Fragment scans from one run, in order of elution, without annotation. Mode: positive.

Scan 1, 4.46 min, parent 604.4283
147.1113/2.4 194.1166/10.1 282.1127/3.8 285.1244/4.1
286.1232/2.5 287.1429/2.9 301.1516/3.1 319.2008/2.1
357.1200/3.8 357.1810/100.0 358.1883/47.3 359.1881/3.4
371.1773/2.0 463.2169/7.4 480.2441/5.5 481.2578/7.6
482.2706/6.3 483.2690/3.8

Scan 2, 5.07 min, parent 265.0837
83.0514/5.4 130.0600/4.9 152.0607/27.4 153.0657/10.2
165.0700/30.9 166.0699/6.0 167.0851/100.0 168.0889/15.0
219.0912/13.0 237.1037/10.7

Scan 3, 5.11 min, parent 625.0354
331.9548/3.0 393.9710/4.7 413.9739/2.4 455.9869/3.5
475.9933/3.8 477.9911/7.6 540.0068/17.0 541.0099/4.7
558.0152/6.0 622.0287/100.0 623.0317/35.2

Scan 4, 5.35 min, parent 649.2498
205.0913/2.3 255.1082/4.7 271.1441/2.6 299.1393/100.0
300.1422/25.3 301.1169/3.9 301.1485/3.7 326.1255/10.8
327.1270/4.4 427.1427/2.1 428.1508/3.4 429.1661/5.0
649.2498/3.0

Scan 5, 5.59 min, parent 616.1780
311.2500/4.6 492.2450/6.2 494.2651/10.0 499.1428/4.3
540.0009/4.8 557.1652/45.6 558.1769/23.0 559.1691/5.2
614.1836/4.0 616.1758/100.0

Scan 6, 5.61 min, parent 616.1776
104.0865/4.6 335.1810/4.3 494.2791/4.0 498.1545/7.5
555.1744/8.8 557.1645/70.6 558.1703/24.5 559.1680/6.1
614.1848/4.1 616.1743/100.0

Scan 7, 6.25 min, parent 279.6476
86.0983/13.2 98.9850/7.4 104.1077/23.4 112.9930/7.6
117.0720/6.0 118.9210/8.2 125.0010/56.2 125.9981/5.2
131.0025/10.7 136.9319/16.3 146.9945/8.3 149.0145/8.6
154.9405/10.5 161.0113/7.7 162.9467/11.3 163.0194/5.7
165.0114/22.3 167.0218/6.0 172.9541/23.4 180.9590/12.3
181.0267/12.6 184.0739/100.0 188.9230/11.5 190.9637/62.4
192.9613/4.9 193.0407/5.4 198.9676/22.0 206.9387/5.4
208.0094/4.9 216.9784/64.2 228.9761/6.8 231.9673/4.9
234.9953/4.9 239.0932/7.1 240.0977/32.0 246.9940/5.1

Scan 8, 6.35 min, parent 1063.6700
104.1075/22.3 184.0737/47.5 185.0764/2.7 483.2487/2.7
502.3296/5.6 520.3402/100.0 521.3438/25.5 522.3475/4.6
526.3290/4.6 542.3217/5.8 544.3405/94.0 545.3441/26.4
546.3464/5.1 1063.6719/19.5

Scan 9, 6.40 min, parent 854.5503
104.1079/38.9 146.9818/5.8 177.1080/3.7 184.0678/6.3
337.2724/3.8 483.2501/100.0 484.2481/17.7 485.2518/7.7
542.3203/85.3 543.3291/28.1 544.3244/3.6 558.2722/3.5
854.5496/4.2

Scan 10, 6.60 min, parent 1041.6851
104.1079/32.4 184.0737/66.1 185.0762/3.5 258.1132/2.1
459.2507/6.3 478.3270/7.6 496.3398/100.0 497.3439/26.2
498.3499/3.8 518.3221/15.8 519.3231/4.6 522.3499/2.9
528.3459/5.2 544.3387/6.5 545.3346/3.1 546.3555/87.8
547.3594/21.8 548.3661/5.3 1041.6820/11.5

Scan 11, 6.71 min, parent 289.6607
86.0982/8.6 95.0876/4.5 104.1074/29.3 125.0006/22.9
164.9852/5.8 170.9128/6.2 178.9222/6.4 181.0277/7.3
184.0728/45.9 185.0778/4.7 188.9273/19.9 196.9282/9.2
201.0516/4.6 206.9337/8.5 208.9348/9.5 214.9400/100.0
215.9385/5.1 221.9976/5.3 226.9444/7.6 228.9794/7.2
229.9880/6.3 231.9260/6.4 232.9501/15.8 233.9230/4.5
237.9962/19.2 240.1023/14.0 240.9503/8.4 252.9571/12.4
254.0115/4.8 256.0040/79.7 257.0070/9.4 258.0062/9.6
270.9695/16.6 273.0111/5.4 274.0144/28.5 275.0139/4.9

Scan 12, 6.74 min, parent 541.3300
86.0981/4.0 104.1076/53.7 146.9834/21.7 184.0741/14.7
216.9794/7.3 240.0997/5.3 339.2194/5.6 339.2910/20.3
441.2338/2.6 475.2132/8.6 485.2634/100.0 486.2663/7.2
504.2771/3.3 504.3443/13.2 505.3478/3.3

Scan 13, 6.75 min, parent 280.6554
86.0983/5.5 104.1074/43.5 105.1127/2.6 107.0853/4.9
112.9922/13.7 118.9216/3.6 124.9997/23.7 131.0022/13.6
135.1190/3.0 136.9298/16.9 149.0121/17.4 150.0249/3.0
154.9443/10.7 162.9491/16.9 163.0150/7.1 166.0668/3.3
167.0233/7.1 172.9522/18.1 176.9462/2.6 180.9599/10.9
181.0265/6.5 184.0225/3.1 184.0732/100.0 185.0754/8.8
190.9647/53.3 192.9616/3.9 198.9695/18.2 205.9527/2.6
208.9792/3.5 210.9672/6.1 214.9672/4.1 216.9789/57.5
228.9791/16.5 231.9635/4.6 244.0246/2.9 246.9942/4.7

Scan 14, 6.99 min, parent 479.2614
124.9926/5.8 181.0265/5.7 184.0760/13.7 208.0684/9.1
216.9854/5.3 227.1830/5.3 258.0977/5.7 310.3108/6.6
341.3081/42.5 405.1886/8.3 420.3589/7.1 423.2048/7.2
424.1931/5.7 479.2618/100.0

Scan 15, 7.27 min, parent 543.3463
86.0978/5.0 104.1077/58.1 146.9815/20.5 181.0262/2.1
184.0733/17.3 198.9655/2.1 216.9780/4.8 240.0999/3.1
341.3054/26.2 342.3076/3.7 443.2516/4.1 477.2344/2.7
487.2787/100.0 488.2858/6.2 506.2903/2.8 506.3582/11.4
507.3579/2.6

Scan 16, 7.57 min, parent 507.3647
104.1074/32.3 125.0022/6.2 166.0665/2.6 181.0285/3.1
184.0744/48.3 191.1032/8.3 201.0277/2.3 227.1214/2.7
255.1541/2.3 339.1958/2.2 339.2504/100.0 340.2541/11.9
341.2582/2.1 375.1699/2.1 505.3459/2.3 507.3716/6.6

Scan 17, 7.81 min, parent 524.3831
95.0865/12.5 104.1058/11.4 109.0987/4.3 125.0011/4.3
164.9870/9.3 166.9864/5.4 168.9838/5.1 177.0070/3.8
184.0742/100.0 185.0787/5.0 186.9892/4.5 193.0189/4.4
208.9983/5.9 211.0817/3.6 221.0158/4.6 239.0231/6.6
239.2396/8.0 241.0242/9.3 243.0201/4.3 258.1107/6.8
313.2737/24.9 314.2724/5.7 329.1836/4.0 341.2991/3.7
346.1898/5.5 347.1868/5.9 348.1873/4.3 385.2029/5.6
387.2070/5.9 402.2200/4.9 403.2146/10.3 405.2157/23.3
406.2184/6.3 407.2246/5.2 461.2432/6.1 479.2487/4.4

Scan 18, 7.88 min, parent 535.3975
219.1364/17.7 255.1564/2.0 337.2396/2.8 339.2511/100.0
340.2540/22.3 533.3858/4.9 535.3964/18.7

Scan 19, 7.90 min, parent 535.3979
219.1371/13.7 220.1387/2.9 255.1583/3.9 311.2202/3.6
337.2372/4.2 338.2332/2.7 339.2515/100.0 340.2560/15.4
363.1740/2.6 533.3859/9.9 535.3998/23.4

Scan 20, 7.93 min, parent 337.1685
86.1003/11.4 98.9865/7.8 118.9809/6.0 124.9983/23.1
131.0006/7.8 140.9822/17.4 142.9992/7.6 149.0129/6.1
154.9995/6.4 157.0148/6.5 162.9774/5.7 163.0058/7.1
163.1466/5.4 165.0043/8.4 167.0017/14.6 170.9965/12.7
172.9924/7.6 174.9903/13.6 183.0069/5.5 184.0744/100.0
185.0079/8.6 185.0794/6.8 186.0208/5.4 187.0081/7.4
189.0064/50.4 191.0046/6.9 201.0045/6.8 205.0522/7.6
207.0712/6.1 211.0255/11.6 215.0251/5.8 219.0743/5.7
229.0448/7.3 236.2391/41.3 264.2674/25.0 332.1403/5.7

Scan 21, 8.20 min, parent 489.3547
97.1028/4.9 125.0610/4.4 138.8846/5.1 189.1649/4.4
195.1062/5.8 209.0783/5.4 209.1189/43.5 210.1201/7.3
211.0723/11.2 211.1308/12.0 247.1698/10.8 248.1717/7.5
251.0508/7.1 263.0423/6.1 263.1684/4.8 265.1765/8.3
268.1412/7.6 271.2065/5.3 293.2067/6.0 321.2379/9.1
363.1694/11.2 487.3377/40.6 489.3531/100.0

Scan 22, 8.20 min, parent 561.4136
184.0741/2.5 223.1755/2.0 245.1569/2.8 247.1719/2.7
248.1721/3.4 265.1766/3.1 279.1548/2.7 281.1717/9.9
283.1884/5.1 302.0574/2.2 311.2241/3.2 317.0166/1.8
320.2357/2.1 337.2360/15.6 339.2481/28.7 340.2611/5.1
541.3864/3.5 543.4016/8.1 558.3865/4.8 559.3311/3.1
559.3950/33.6 559.5200/4.8 561.4118/100.0

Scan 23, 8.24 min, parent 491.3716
197.0811/3.5 208.8930/2.8 209.1057/4.3 211.0698/3.2
237.1517/3.2 247.1709/4.9 253.0838/3.5 265.1785/8.5
275.2054/3.5 283.2653/3.5 474.3691/3.2 489.3556/15.9
491.3702/100.0

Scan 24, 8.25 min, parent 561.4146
157.0152/2.4 187.1377/1.9 189.0109/2.2 205.1488/1.9
265.0834/2.4 281.1770/3.3 283.1897/3.5 284.2556/2.1
298.9853/2.4 299.0757/1.8 319.2243/2.8 337.2318/9.1
338.2368/2.6 339.2510/17.8 340.2549/2.0 543.4055/3.8
558.4084/2.9 559.1414/8.8 559.4053/11.4 561.4141/100.0

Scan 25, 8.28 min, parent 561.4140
117.0946/3.7 125.1352/3.4 133.1026/4.2 147.0498/2.9
151.0325/2.7 161.1306/2.9 169.0500/4.7 169.0761/3.9
194.8721/3.6 195.0630/4.7 203.0473/3.2 213.0355/3.1
241.0735/9.4 263.1057/3.0 271.0993/3.0 281.1732/20.0
283.1862/10.6 297.1381/3.7 303.2036/3.1 327.1744/2.9
337.2357/9.5 338.2380/3.8 339.2519/78.9 340.2555/10.7
423.2762/3.1 543.4034/4.1 546.3819/3.1 559.1347/4.2
559.3879/21.5 559.5057/3.2 561.4130/100.0

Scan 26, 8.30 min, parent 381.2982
116.9792/15.0 131.0012/24.8 132.9958/19.0 142.9992/16.2
153.0222/29.5 153.9940/10.6 157.0167/14.0 159.0137/9.4
161.0141/19.6 163.0248/10.5 167.0394/14.5 169.0195/17.9
170.9973/11.4 173.0190/11.0 174.9919/75.5 176.9870/29.4
179.0096/10.3 179.0350/10.5 181.0497/25.8 183.0502/9.2
185.0114/46.3 187.0029/21.8 189.0070/100.0 190.0121/13.8
191.0022/29.3 193.0488/9.9 195.0702/12.1 199.0270/26.9
201.0260/12.1 203.0223/62.3 205.0195/22.3 217.0327/23.8
223.0954/10.7 229.0368/11.1 337.1632/10.8 381.2976/58.2

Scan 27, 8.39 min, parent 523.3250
86.0991/5.8 104.1114/6.4 119.0872/5.4 123.1205/7.0
125.0022/9.5 145.1062/5.5 149.1359/5.5 184.0749/100.0
195.9712/5.1 197.1356/4.5 213.1624/7.1 223.0472/5.0
223.1657/7.5 289.2089/5.6 339.2876/6.6 362.3167/5.2
393.1848/6.3 467.2646/11.1 487.4200/5.2 521.3054/14.6
521.4200/4.4 523.3240/94.8

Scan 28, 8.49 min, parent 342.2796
86.0962/4.9 104.1127/4.8 107.0864/10.2 119.0928/5.7
125.0014/7.4 143.0110/7.3 153.0204/4.4 164.0382/6.3
184.0735/100.0 185.0753/4.6 262.2189/5.7 262.2541/56.2
263.2596/12.8

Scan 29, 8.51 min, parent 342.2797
91.0576/4.5 104.1131/4.3 108.0849/4.1 125.0023/19.4
145.1035/10.1 169.9588/4.9 173.1364/6.7 176.1490/4.3
183.1226/4.6 184.0754/100.0 185.0796/4.8 189.1278/4.5
262.2552/44.5 264.2636/4.2 284.3016/4.9

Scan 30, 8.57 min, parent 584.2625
224.1084/2.1 227.1192/6.4 269.1035/2.2 271.1432/3.8
286.1317/13.3 287.1340/2.5 299.1408/100.0 300.1429/18.5
301.1461/2.2 558.0135/2.7 569.2407/2.3

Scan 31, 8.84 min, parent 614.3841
126.0565/9.9 138.0553/54.3 139.0573/5.9 144.0668/10.4
145.0667/2.6 168.0668/13.9 186.0771/9.2 204.0896/7.0
252.2714/9.0 253.2692/2.2 256.2644/2.4 264.2693/100.0
265.2729/21.9 279.2304/2.0 282.2794/10.5 283.2781/2.7
295.2225/2.9 337.2359/5.2 339.2520/5.0 366.1380/4.6
490.4937/3.0 502.5011/3.0 503.4931/2.2 504.5144/2.5
505.5133/3.5 520.5081/8.0 521.5092/2.2

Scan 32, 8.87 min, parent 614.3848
95.0854/2.5 107.0880/2.0 126.0565/13.0 137.0981/2.3
138.0553/75.4 139.0578/4.8 144.0649/8.3 168.0672/20.2
186.0795/6.6 187.0755/2.2 204.0888/15.8 252.2675/15.9
264.2698/100.0 265.2723/21.2 266.2810/2.8 282.2775/17.7
283.2805/3.8 295.2286/3.3 313.2796/2.1 335.2232/2.5
337.2376/9.3 339.2511/8.5 502.4985/3.1 503.5015/2.0
504.5110/2.1 520.5061/7.9 521.5195/4.2 614.3875/3.3

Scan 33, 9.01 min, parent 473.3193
172.1125/4.3 173.0300/3.7 249.0410/3.2 249.0706/29.9
250.0721/6.9 251.0479/8.7 305.1327/60.4 306.1364/11.9
361.1961/100.0 362.1921/11.4 363.1933/4.5 417.2564/6.0
417.3889/5.0 418.2600/3.5

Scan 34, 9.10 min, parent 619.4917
204.9748/2.0 269.9341/2.0 289.9450/5.3 290.9282/2.4
292.9277/2.6 309.9581/3.3 329.9593/2.2 331.9539/9.3
337.2381/6.4 338.2416/2.5 338.3479/2.6 339.2501/100.0
340.2551/16.4 351.9608/6.2 353.9597/3.3 371.9669/3.1
393.9709/15.4 413.9773/8.6 415.9751/11.4 455.9885/12.7
456.9888/2.3 457.9855/4.6 475.9934/13.2 477.9909/24.0
540.0068/66.2 541.0139/4.8 558.0179/19.1 559.0204/2.1
617.4774/7.3 619.4913/88.8

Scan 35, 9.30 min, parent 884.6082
95.0817/0.7 140.0691/0.8 184.0727/1.5 274.9155/0.6
283.0192/1.4 313.2622/0.6 419.0087/0.6 621.4836/0.6
722.5424/0.6 723.5502/0.7 884.6074/100.0

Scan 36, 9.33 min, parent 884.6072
89.0619/0.7 184.0730/1.0 283.0215/1.8 347.0945/1.2
626.5390/0.6 884.6089/100.0

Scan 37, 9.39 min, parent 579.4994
109.1009/4.0 121.0302/13.7 125.0976/4.7 131.0852/4.8
135.1186/4.3 137.1329/4.2 145.0544/3.7 147.1156/5.4
149.1295/5.9 150.0597/4.4 167.0342/14.7 172.0530/3.8
178.0520/5.3 179.0324/6.1 182.0462/6.2 184.0574/3.5
196.0616/10.5 197.0471/7.1 219.2141/4.2 223.1716/3.8
252.2666/11.9 256.0825/4.0 264.2240/5.5 264.2692/100.0
265.2701/18.8 274.0934/18.4 279.2328/4.1 282.2769/12.8
283.2791/7.4 293.2467/4.9 391.3525/3.6 520.4937/4.8
521.5090/4.5 542.4724/3.7 543.4885/4.2 561.4839/3.6

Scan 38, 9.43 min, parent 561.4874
95.0879/6.4 108.0507/3.0 121.0995/6.3 131.0829/4.0
135.1198/3.9 141.1331/3.5 147.1199/5.4 149.1376/3.9
153.1262/4.0 173.0782/2.9 191.1804/3.1 197.1305/3.1
209.1872/3.1 237.1869/4.1 281.2977/7.6 282.2787/83.3
289.2081/3.0 293.2440/3.7 299.3040/11.0 307.2789/4.1
309.3291/14.1 310.3116/100.0 327.3373/16.7 387.3590/6.3
501.4229/2.8 516.4909/3.5 525.3784/3.0 527.4835/5.9
544.4732/3.0 545.4792/4.4 559.4257/3.3

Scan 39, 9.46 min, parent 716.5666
184.0735/33.5 247.2448/2.7 252.2700/19.9 253.2719/3.2
264.2684/100.0 265.2707/21.5 272.2555/4.3 282.2794/6.1
283.2784/2.0 506.4971/5.7 507.5022/3.4 518.4934/23.0
519.4982/6.8 520.5081/3.9 536.5020/10.8 537.5117/3.9
699.5557/2.6

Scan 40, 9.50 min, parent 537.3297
109.0990/2.6 147.1150/2.3 253.0438/100.0 254.0448/9.9
255.0468/2.5 256.2671/3.8 271.0541/3.6 281.2936/4.3
282.2810/35.0 283.2829/2.9 294.0735/2.5 299.3077/5.2
309.1046/97.1 310.1098/17.3 311.1125/2.1 311.2952/2.2
327.1139/7.3 365.1665/77.4 366.1694/21.0 367.1714/2.7
383.1760/5.8 421.2283/11.1 422.2384/4.6 499.2764/12.5

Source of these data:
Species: Homo sapiens
MS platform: maXis
Study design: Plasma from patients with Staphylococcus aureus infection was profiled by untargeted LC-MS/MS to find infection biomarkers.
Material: plasma
Title: S aureus infection biomarkers
